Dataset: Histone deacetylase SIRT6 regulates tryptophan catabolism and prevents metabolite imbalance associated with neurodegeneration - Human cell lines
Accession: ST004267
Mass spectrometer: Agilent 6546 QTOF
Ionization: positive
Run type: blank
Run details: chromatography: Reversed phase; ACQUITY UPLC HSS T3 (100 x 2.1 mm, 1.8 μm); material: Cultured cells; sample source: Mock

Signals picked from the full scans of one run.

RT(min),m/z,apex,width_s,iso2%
8.42,255.268,8.4e3,33,-
8.42,127.111,8.1e3,8,-
8.44,251.185,3.7e4,9,-
8.44,209.114,1.0e4,65,-
8.44,207.985,7.8e3,31,-
8.46,285.180,3.1e4,5,-
8.46,271.151,1.0e4,10,-
8.48,868.073,2.5e4,6,-
8.50,868.239,3.6e4,8,-
8.50,910.088,1.6e4,90,-
8.50,332.094,9.7e3,405,-
8.50,195.993,8.3e3,46,-
8.50,844.942,8.1e3,14,-
8.52,122.060,2.5e4,5,-
8.54,137.059,3.6e4,4,-
8.54,281.173,9.3e3,8,-
8.54,102.091,8.7e3,38,-
8.57,910.736,1.4e4,16,-
8.57,872.956,1.2e4,8,-
8.57,136.075,1.0e4,20,-
8.59,229.141,4.2e4,11,-
8.59,207.159,1.7e4,10,-
8.59,309.126,1.3e4,8,-
8.59,153.054,1.1e4,20,-
8.59,838.159,1.0e4,21,-
8.59,120.065,8.8e3,39,-
8.59,97.028,8.5e3,43,-
8.59,845.587,8.3e3,16,-
8.59,911.689,7.7e3,18,-
8.59,959.398,7.7e3,8,-
8.61,722.514,8.6e3,21,-
8.61,792.725,8.2e3,15,-
8.63,143.106,1.8e4,6,-
8.63,112.956,9.5e3,65,-
8.63,76.039,9.1e3,143,-
8.63,885.095,8.6e3,9,-
8.63,207.099,8.0e3,18,-
8.63,995.358,7.8e3,5,-
8.63,995.483,7.6e3,6,-
8.65,155.070,1.5e4,6,-
